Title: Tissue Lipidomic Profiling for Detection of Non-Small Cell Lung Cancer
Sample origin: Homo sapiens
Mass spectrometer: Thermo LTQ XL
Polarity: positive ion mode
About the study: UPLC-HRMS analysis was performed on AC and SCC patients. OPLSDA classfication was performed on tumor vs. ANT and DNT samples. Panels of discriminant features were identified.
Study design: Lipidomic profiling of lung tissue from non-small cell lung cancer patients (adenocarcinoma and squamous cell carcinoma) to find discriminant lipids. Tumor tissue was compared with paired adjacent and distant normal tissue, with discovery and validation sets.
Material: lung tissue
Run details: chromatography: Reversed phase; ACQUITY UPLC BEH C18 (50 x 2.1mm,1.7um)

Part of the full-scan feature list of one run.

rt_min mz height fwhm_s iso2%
11.60 671.6159 1.1e6 14 -
11.62 804.5879 6.2e6 25 -
11.62 821.5973 2.5e6 22 -
11.62 894.6200 1.4e6 31 -
11.62 562.5551 1.4e6 20 -
11.62 813.7621 1.2e6 14 -
11.62 660.5994 1.0e6 34 -
11.62 778.6519 9.2e5 22 -
11.62 1126.7792 8.3e5 10 -
11.64 869.6076 1.8e6 44 -
11.64 634.5842 1.8e6 29 -
11.66 892.6764 2.2e6 19 -
11.66 620.5967 1.3e6 23 -
11.66 835.6633 1.2e6 19 -
11.66 612.5918 9.6e5 14 -
11.68 580.5656 1.7e6 16 -
11.68 652.6017 1.5e6 21 -
11.68 581.5692 1.2e6 12 -
11.68 817.6950 9.4e5 21 -
11.68 171.1490 8.6e5 32 -
11.68 766.5381 8.2e5 9 -
11.68 388.3929 5.6e5 9 -
11.68 365.1053 5.3e5 8 -
11.70 633.5800 3.5e6 30 -
11.70 629.5493 2.6e6 17 -
11.70 670.6124 2.1e6 23 -
11.70 646.5758 1.7e6 33 -
11.70 665.4592 8.1e5 32 -
11.70 136.0214 5.0e5 9 -
11.71 868.6050 3.6e6 28 -
11.71 805.5947 3.5e6 26 -
11.71 186.0436 5.4e5 12 -
11.73 512.3133 9.8e5 38 -
11.75 871.6240 4.9e6 45 -
11.75 780.6635 1.5e6 16 -
11.75 780.6199 1.4e6 12 -
11.75 820.6542 9.4e5 82 -
11.75 195.1446 6.2e5 23 -
11.75 972.7304 4.5e5 6 -
11.75 810.6346 4.1e5 9 -
11.77 802.5724 2.0e6 41 -
11.77 828.6465 8.3e5 37 -
11.79 874.6667 3.9e6 26 -
11.79 647.5782 8.5e5 61 -
11.79 808.6163 5.9e5 13 -
11.79 901.6878 5.5e5 6 -
11.79 600.5708 5.2e5 13 -
11.81 122.0813 2.7e6 61 -
11.81 530.3238 1.7e6 27 -
11.81 872.6263 1.6e6 29 -
11.81 739.6266 7.9e5 11 -
11.81 793.6259 5.4e5 8 -
11.83 628.6015 1.4e6 76 -
11.83 1116.7749 9.9e5 16 -
11.83 620.5607 8.2e5 27 -
11.83 574.5557 7.3e5 27 -
11.83 809.5850 4.9e5 14 -
11.85 204.0865 1.0e6 47 -
11.85 610.1843 8.1e5 7 -
11.85 783.6369 7.8e5 15 -
11.85 749.5349 5.5e5 11 -
11.89 369.4281 9.0e5 82 -
11.91 751.6300 5.6e6 36 -
11.91 664.6226 2.9e6 28 -
11.91 614.5864 9.5e5 39 -
11.91 815.5617 6.5e5 15 -
11.93 632.5971 1.6e6 42 -
11.95 807.6845 4.3e6 30 -
11.95 634.5400 7.6e5 23 -
11.95 261.2422 5.8e5 14 -
11.97 803.5745 1.1e6 34 -
11.97 648.6274 8.8e5 23 -
11.97 383.3305 8.0e5 12 -
11.97 838.5592 7.4e5 8 -
11.99 857.7095 5.5e6 34 -
11.99 853.6771 2.1e6 19 -
11.99 821.6513 1.7e6 29 -
11.99 868.6684 1.6e6 43 -
11.99 866.5911 7.0e5 7 -
11.99 187.1525 6.8e5 32 -
11.99 360.3621 4.9e5 11 -
12.01 833.6500 2.3e6 45 -
12.01 826.5715 8.9e5 22 -
12.01 832.6180 8.4e5 20 -
12.01 340.3485 8.4e5 7 -
12.03 770.6031 5.8e6 39 -
12.03 102.0917 4.5e6 48 -
12.05 752.6316 1.4e6 39 -
12.05 795.5700 5.7e5 11 -
12.07 637.5583 1.0e6 21 -
12.07 607.4695 8.2e5 15 -
12.09 591.4952 3.9e6 35 -
12.09 628.5376 2.9e6 29 -
12.09 569.5694 9.0e5 21 -
12.11 844.6865 1.6e6 18 -
12.11 631.6208 1.1e6 36 -
12.11 778.6524 7.9e5 8 -
12.11 628.3743 5.3e5 15 -
12.13 586.5405 2.0e6 32 -
12.13 990.7433 8.9e5 13 -
